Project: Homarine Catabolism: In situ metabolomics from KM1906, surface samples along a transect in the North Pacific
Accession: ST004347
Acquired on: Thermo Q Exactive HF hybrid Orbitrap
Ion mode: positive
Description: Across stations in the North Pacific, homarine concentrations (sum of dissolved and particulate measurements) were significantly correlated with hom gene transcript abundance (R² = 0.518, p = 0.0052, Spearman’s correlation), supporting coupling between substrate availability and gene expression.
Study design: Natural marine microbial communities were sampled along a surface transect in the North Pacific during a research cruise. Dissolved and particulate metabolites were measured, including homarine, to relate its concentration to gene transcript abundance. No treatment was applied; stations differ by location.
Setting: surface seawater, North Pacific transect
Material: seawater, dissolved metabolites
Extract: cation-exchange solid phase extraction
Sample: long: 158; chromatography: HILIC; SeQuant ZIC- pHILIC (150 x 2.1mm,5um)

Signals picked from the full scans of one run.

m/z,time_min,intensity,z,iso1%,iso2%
338.924,14.20,2.4e4,-,-,-
460.814,14.20,2.3e4,-,-,-
404.819,14.20,1.9e4,-,-,-
158.096,14.20,1.6e4,-,-,-
220.916,14.22,1.1e5,-,-,-
382.837,14.22,8.8e4,-,-,-
285.963,14.22,5.1e4,-,-,-
278.862,14.22,3.9e4,-,-,-
264.884,14.22,3.5e4,-,-,-
502.786,14.22,2.7e4,-,-,-
297.897,14.22,2.2e4,-,-,-
354.051,14.22,2.1e4,-,-,-
259.928,14.22,2.1e4,-,-,-
497.831,14.22,2.0e4,-,-,-
612.825,14.22,2.0e4,-,-,-
215.960,14.22,1.8e4,-,-,-
240.906,14.23,5.4e4,-,-,-
492.876,14.23,3.8e4,-,-,-
137.057,14.23,2.1e4,-,-,-
402.867,14.23,1.9e4,-,-,-
377.882,14.25,4.0e4,-,-,-
607.870,14.25,3.3e4,-,-,-
375.929,14.25,2.4e4,-,-,-
450.904,14.25,2.0e4,-,-,-
209.154,14.25,1.7e4,-,-,-
85.077,14.26,4.9e4,-,-,-
179.010,14.26,4.7e4,-,-,-
254.973,14.26,2.3e4,-,-,-
198.934,14.26,1.6e4,-,-,-
93.070,14.28,1.7e4,-,-,-
139.979,14.28,1.6e4,-,-,-
599.955,14.31,2.8e4,-,-,-
596.897,14.31,2.0e4,-,-,-
170.118,14.32,1.7e4,-,-,-
482.965,14.34,9.6e4,-,-,-
709.994,14.34,2.7e4,-,-,-
251.985,14.34,2.3e4,-,-,-
207.018,14.34,2.3e4,-,-,-
212.212,14.34,1.8e4,-,-,-
215.164,14.34,1.6e4,-,-,-
223.977,14.36,6.9e4,-,-,-
251.991,14.36,6.1e4,-,-,-
594.999,14.36,4.3e4,-,-,-
151.096,14.36,2.1e4,-,-,-
365.011,14.36,2.0e4,-,-,-
711.891,14.36,1.7e4,-,-,-
230.995,14.37,1.1e5,-,-,-
822.992,14.37,4.6e4,1,28,41
480.005,14.37,2.7e4,-,-,-
766.493,14.37,2.1e4,-,-,-
325.999,14.37,2.0e4,-,-,-
416.373,14.37,2.0e4,-,-,-
484.961,14.37,1.9e4,-,-,-
710.475,14.37,1.9e4,-,-,-
241.003,14.37,1.8e4,-,-,-
675.936,14.37,1.7e4,-,-,-
130.061,14.37,1.6e4,-,-,-
77.039,14.39,3.9e4,-,-,-
250.017,14.39,3.9e4,-,-,-
135.024,14.39,3.0e4,-,-,-
765.494,14.39,1.8e4,-,-,-
229.199,14.39,1.6e4,-,-,-
712.953,14.40,9.6e4,1,13,24
827.947,14.40,4.8e4,1,34,-
767.971,14.40,2.3e4,-,-,-
768.971,14.40,2.1e4,-,-,-
575.977,14.40,2.1e4,-,-,-
465.925,14.40,1.9e4,-,-,-
670.981,14.40,1.8e4,-,-,-
278.891,14.40,1.7e4,-,-,-
184.024,14.40,1.7e4,-,-,-
211.005,14.40,1.6e4,-,-,-
440.993,14.42,1.9e4,-,-,-
350.944,14.42,1.9e4,-,-,-
124.040,14.42,1.7e4,-,-,-
124.097,14.43,1.6e4,-,-,-
717.908,14.45,4.9e4,-,-,-
139.988,14.45,3.3e4,-,-,-
597.959,14.47,1.1e5,-,-,-
367.971,14.47,1.1e5,-,-,-
235.950,14.47,5.7e4,-,-,-
141.113,14.47,4.0e4,-,-,-
481.903,14.47,3.1e4,-,-,-
366.909,14.47,3.0e4,-,-,-
161.059,14.47,2.2e4,-,-,-
832.901,14.47,2.2e4,-,-,-
281.008,14.47,1.7e4,-,-,-
139.050,14.47,1.6e4,-,-,-
602.914,14.48,6.5e4,-,-,-
176.961,14.48,2.3e4,-,-,-
486.859,14.48,2.1e4,-,-,-
372.926,14.50,6.8e4,-,-,-
487.920,14.50,6.1e4,-,-,-
292.942,14.50,3.4e4,-,-,-
333.968,14.50,2.4e4,-,-,-
601.853,14.50,2.2e4,-,-,-
261.942,14.50,2.2e4,-,-,-
314.147,14.50,1.7e4,-,-,-
330.954,14.50,1.6e4,-,-,-
492.876,14.51,3.3e4,-,-,-
607.869,14.51,3.1e4,-,-,-
722.863,14.51,2.8e4,-,-,-
450.904,14.51,2.2e4,-,-,-
360.180,14.51,1.7e4,-,-,-
240.906,14.53,6.6e4,-,-,-
285.963,14.53,5.0e4,-,-,-
377.882,14.53,3.9e4,-,-,-
373.950,14.53,3.7e4,-,-,-
264.884,14.53,3.0e4,-,-,-
338.924,14.53,3.0e4,-,-,-
405.913,14.53,2.6e4,-,-,-
335.909,14.53,2.6e4,-,-,-
497.831,14.53,2.3e4,-,-,-
445.948,14.53,2.2e4,-,-,-
166.050,14.53,2.0e4,-,-,-
502.786,14.53,1.8e4,-,-,-
340.348,14.53,1.8e4,-,-,-
455.860,14.53,1.6e4,-,-,-
303.914,14.53,1.6e4,-,-,-
382.837,14.55,8.5e4,-,-,-
60.058,14.55,6.2e4,-,-,-
278.862,14.55,3.5e4,-,-,-
158.912,14.55,2.8e4,-,-,-
297.897,14.55,2.7e4,-,-,-
417.846,14.55,2.3e4,-,-,-
404.819,14.55,2.1e4,-,-,-
195.122,14.55,1.9e4,-,-,-
230.248,14.55,1.8e4,-,-,-
460.814,14.55,1.8e4,-,-,-
272.142,14.55,1.7e4,-,-,-
111.117,14.55,1.7e4,-,-,-
260.001,14.56,6.1e4,-,-,-
240.956,14.56,4.2e4,-,-,-
180.894,14.56,3.2e4,-,-,-
239.922,14.56,2.8e4,-,-,-
244.024,14.56,2.2e4,-,-,-
618.804,14.56,2.1e4,-,-,-
185.154,14.56,1.8e4,-,-,-
202.997,14.56,1.8e4,-,-,-
284.870,14.58,6.1e4,-,-,-
342.900,14.58,4.0e4,-,-,-
218.975,14.58,3.4e4,-,-,-
144.934,14.58,2.3e4,-,-,-
224.979,14.58,2.2e4,-,-,-
520.355,14.58,2.2e4,-,-,-
227.266,14.58,1.7e4,-,-,-
451.927,14.58,1.6e4,-,-,-
300.928,14.59,3.8e4,-,-,-
354.051,14.59,2.3e4,-,-,-
338.885,14.59,2.1e4,-,-,-
442.860,14.59,2.0e4,-,-,-
166.916,14.59,1.7e4,-,-,-
378.905,14.61,5.3e4,-,-,-
204.913,14.61,5.2e4,-,-,-
498.855,14.61,5.0e4,1,32,-
420.877,14.61,4.6e4,-,-,-
178.986,14.61,2.5e4,-,-,-
576.832,14.61,2.3e4,-,-,-
186.149,14.61,1.8e4,-,-,-
90.055,14.61,1.6e4,-,-,-
186.952,14.62,2.1e4,-,-,-
520.837,14.62,1.8e4,-,-,-
77.039,14.64,3.5e4,-,-,-
193.002,14.64,2.5e4,-,-,-
208.934,14.64,2.1e4,-,-,-
462.146,14.64,2.1e4,-,-,-
162.984,14.64,1.9e4,-,-,-
384.403,14.64,1.8e4,-,-,-
129.091,14.66,2.3e4,-,-,-
268.249,14.66,1.7e4,-,-,-
416.861,14.74,1.8e4,-,-,-
120.056,14.81,7.1e4,-,-,-
137.057,14.81,5.6e4,-,-,-
123.055,14.81,5.2e4,-,-,-
113.046,14.81,3.8e4,-,-,-
300.885,14.81,3.4e4,-,-,-
106.065,14.81,2.9e4,-,-,-
144.081,14.81,2.5e4,-,-,-
108.056,14.81,2.0e4,-,-,-
213.077,14.81,1.9e4,-,-,-
124.040,14.81,1.8e4,-,-,-
477.869,14.81,1.8e4,-,-,-
175.054,14.81,1.8e4,-,-,-
200.968,14.81,1.8e4,-,-,-
279.903,14.81,1.6e4,-,-,-
95.061,14.83,1.1e5,-,-,-
97.040,14.83,8.3e4,-,-,-
234.077,14.83,7.4e4,-,-,-
96.056,14.83,7.2e4,-,-,-
85.051,14.83,6.8e4,-,-,-
69.045,14.83,4.1e4,-,-,-
107.061,14.83,3.7e4,-,-,-
86.097,14.83,2.6e4,-,-,-
186.944,14.83,2.4e4,-,-,-
108.045,14.83,2.3e4,-,-,-
73.040,14.83,2.2e4,-,-,-
136.062,14.83,2.1e4,-,-,-
261.121,14.84,2.3e4,-,-,-
89.060,14.84,1.9e4,-,-,-
176.093,14.84,1.7e4,-,-,-
139.050,14.88,1.7e4,-,-,-
166.064,14.89,2.0e4,-,-,-
109.076,14.89,1.9e4,-,-,-
178.123,14.92,1.7e4,-,-,-
66.034,14.92,1.6e4,-,-,-
77.039,14.94,4.0e4,-,-,-
123.081,14.95,1.9e4,-,-,-
480.861,14.95,1.9e4,-,-,-
228.105,14.95,1.8e4,-,-,-
227.267,14.95,1.8e4,-,-,-
478.865,14.97,5.6e4,-,-,-
398.912,14.97,3.2e4,-,-,-
272.143,14.97,2.3e4,-,-,-
101.035,14.97,1.8e4,-,-,-
136.112,14.97,1.7e4,-,-,-
460.854,14.97,1.7e4,-,-,-
130.061,14.97,1.7e4,-,-,-
234.133,14.99,2.5e4,-,-,-
335.978,15.00,2.4e4,-,-,-
275.928,15.06,1.6e4,-,-,-
294.952,15.09,5.3e4,-,-,-
229.199,15.09,1.6e4,-,-,-
77.039,15.11,3.5e4,-,-,-
375.938,15.11,1.7e4,-,-,-
89.108,15.13,5.6e4,-,-,-
275.142,15.13,1.6e4,-,-,-
314.147,15.13,1.6e4,-,-,-
401.887,15.16,6.8e4,-,-,-
404.859,15.17,1.9e4,-,-,-
126.091,15.17,1.7e4,-,-,-
136.076,15.19,2.0e4,-,-,-
124.041,15.19,1.9e4,-,-,-
338.870,15.19,1.9e4,-,-,-
476.891,15.20,2.9e4,-,-,-
93.041,15.20,1.9e4,-,-,-
84.058,15.20,1.7e4,-,-,-
101.035,15.20,1.6e4,-,-,-
315.300,15.22,1.7e4,-,-,-
215.164,15.22,1.6e4,-,-,-
238.034,15.24,2.7e4,-,-,-
234.133,15.24,1.7e4,-,-,-
232.114,15.24,1.7e4,-,-,-
460.854,15.25,1.9e4,-,-,-
182.027,15.25,1.6e4,-,-,-
313.996,15.27,3.5e4,-,-,-
197.153,15.28,1.6e4,-,-,-
141.047,15.33,1.9e4,-,-,-
304.899,15.34,4.1e4,-,-,-
456.883,15.36,3.1e4,-,-,-
172.097,15.36,1.6e4,-,-,-
416.373,15.38,1.7e4,-,-,-
552.871,15.41,3.0e4,-,-,-
595.881,15.41,1.6e4,-,-,-
123.117,15.42,2.8e4,-,-,-
210.196,15.44,1.9e4,-,-,-
141.113,15.45,4.0e4,-,-,-
227.265,15.47,1.7e4,-,-,-
166.050,15.53,1.7e4,-,-,-
203.077,15.53,1.6e4,-,-,-
600.849,15.58,2.8e4,-,-,-
357.973,15.58,2.6e4,-,-,-
520.355,15.58,1.8e4,-,-,-
504.861,15.60,3.2e4,-,-,-
547.915,15.60,2.4e4,-,-,-
591.922,15.60,2.1e4,-,-,-
284.294,15.60,1.7e4,-,-,-
130.061,15.60,1.6e4,-,-,-
422.912,15.61,1.7e4,-,-,-
314.147,15.63,1.7e4,-,-,-
123.081,15.63,1.6e4,-,-,-
124.041,15.67,2.1e4,-,-,-
120.972,15.67,2.1e4,-,-,-
97.051,15.69,3.0e4,-,-,-
105.070,15.69,2.2e4,-,-,-
213.077,15.69,1.7e4,-,-,-
85.051,15.71,7.9e4,-,-,-
127.073,15.71,5.9e4,-,-,-
96.056,15.71,5.8e4,-,-,-
120.056,15.71,5.8e4,-,-,-
123.055,15.71,4.7e4,-,-,-
69.045,15.71,4.4e4,-,-,-
107.061,15.71,3.4e4,-,-,-
73.040,15.71,2.5e4,-,-,-
323.910,15.71,2.4e4,-,-,-
70.041,15.71,2.0e4,-,-,-
277.098,15.71,2.0e4,-,-,-
369.135,15.71,1.8e4,-,-,-
443.898,15.71,1.8e4,-,-,-
229.199,15.71,1.8e4,-,-,-
84.081,15.71,1.7e4,-,-,-
124.040,15.71,1.6e4,-,-,-
468.942,15.72,2.0e4,-,-,-
139.050,15.72,1.6e4,-,-,-
96.045,15.74,8.6e4,-,-,-
392.960,15.74,4.5e4,-,-,-
106.065,15.74,2.2e4,-,-,-
174.112,15.74,2.1e4,-,-,-
84.045,15.74,2.0e4,-,-,-
261.143,15.74,2.0e4,-,-,-
384.403,15.74,2.0e4,-,-,-
577.871,15.74,1.8e4,-,-,-
72.045,15.74,1.7e4,-,-,-
474.893,15.75,1.0e5,-,-,-
469.938,15.75,7.5e4,-,-,-
88.113,15.75,6.2e4,-,-,-
144.081,15.75,2.3e4,-,-,-
108.045,15.75,2.2e4,-,-,-
112.087,15.75,2.1e4,-,-,-
93.045,15.75,2.0e4,-,-,-
209.153,15.75,1.9e4,-,-,-
124.097,15.75,1.9e4,-,-,-
626.846,15.75,1.8e4,-,-,-
471.936,15.77,2.4e4,-,-,-
121.101,15.77,1.9e4,-,-,-
105.043,15.78,3.5e4,-,-,-
127.087,15.78,1.9e4,-,-,-
130.061,15.78,1.6e4,-,-,-
115.123,15.80,1.2e5,-,-,-
170.117,15.80,1.8e4,-,-,-
89.060,15.80,1.8e4,-,-,-
656.845,15.81,2.3e4,-,-,-
501.888,15.81,2.1e4,-,-,-
189.113,15.81,2.0e4,-,-,-
140.021,15.81,1.9e4,-,-,-
140.107,15.81,1.8e4,-,-,-
82.053,15.81,1.7e4,-,-,-
166.064,15.81,1.7e4,-,-,-
212.212,15.81,1.7e4,-,-,-
393.958,15.83,3.0e4,-,-,-
227.262,15.83,1.7e4,-,-,-
63.064,15.84,1.7e4,-,-,-
73.065,15.86,2.4e4,-,-,-
228.105,15.86,1.6e4,-,-,-
139.075,15.88,1.8e4,-,-,-
240.884,15.88,1.6e4,-,-,-
521.875,15.91,2.1e4,-,-,-
426.884,15.91,1.9e4,-,-,-
101.035,15.91,1.7e4,-,-,-
518.901,15.92,3.5e4,-,-,-
184.889,15.92,2.3e4,-,-,-
660.816,15.92,1.9e4,-,-,-
272.143,15.92,1.8e4,-,-,-
266.915,15.92,1.7e4,-,-,-
202.144,15.94,2.0e4,-,-,-
162.907,15.95,2.5e4,-,-,-
366.373,15.95,1.6e4,-,-,-
116.071,15.97,5.4e4,-,-,-
500.890,15.97,4.5e4,-,-,-
513.946,15.97,2.3e4,-,-,-
109.076,15.97,1.7e4,-,-,-
505.860,15.98,1.6e4,-,-,-
420.332,16.02,2.7e4,-,-,-
170.154,16.02,2.1e4,-,-,-
443.898,16.02,1.7e4,-,-,-
426.884,16.03,1.6e4,-,-,-
179.064,16.03,1.6e4,-,-,-
133.097,16.06,4.6e4,-,-,-
384.403,16.06,1.8e4,-,-,-
104.107,16.06,1.6e4,-,-,-
422.912,16.13,2.1e4,-,-,-
112.095,16.13,1.6e4,-,-,-
596.878,16.16,3.5e4,-,-,-
303.903,16.17,1.6e4,-,-,-
502.881,16.19,2.1e4,-,-,-
116.107,16.20,8.1e4,-,-,-
313.983,16.20,4.5e4,-,-,-
195.138,16.20,1.6e4,-,-,-
444.895,16.22,3.0e4,-,-,-
579.866,16.22,2.2e4,-,-,-
317.942,16.28,1.6e4,-,-,-
77.039,16.30,4.3e4,-,-,-
234.133,16.30,2.4e4,-,-,-
577.871,16.31,2.1e4,-,-,-
295.973,16.31,2.0e4,-,-,-
382.130,16.31,1.7e4,-,-,-
451.927,16.31,1.6e4,-,-,-
495.935,16.33,2.7e4,-,-,-
470.938,16.33,2.6e4,-,-,-
172.097,16.33,1.6e4,-,-,-
475.893,16.34,3.9e4,-,-,-
244.933,16.36,4.4e4,-,-,-
186.149,16.36,2.1e4,-,-,-
578.867,16.38,3.9e4,-,-,-
604.821,16.39,1.8e4,-,-,-
416.373,16.39,1.6e4,-,-,-
582.839,16.42,3.6e4,-,-,-
573.912,16.42,2.4e4,-,-,-
678.827,16.42,2.0e4,-,-,-
473.897,16.44,3.3e4,-,-,-
354.051,16.44,1.6e4,-,-,-
674.855,16.47,2.2e4,-,-,-
499.893,16.47,2.0e4,-,-,-
595.881,16.47,1.8e4,-,-,-
522.872,16.49,3.2e4,-,-,-
390.964,16.52,4.8e4,-,-,-
130.065,16.52,1.6e4,-,-,-
457.879,16.53,2.5e4,-,-,-
166.050,16.53,1.6e4,-,-,-
322.910,16.55,1.0e5,-,-,-
382.877,16.55,7.1e4,-,-,-
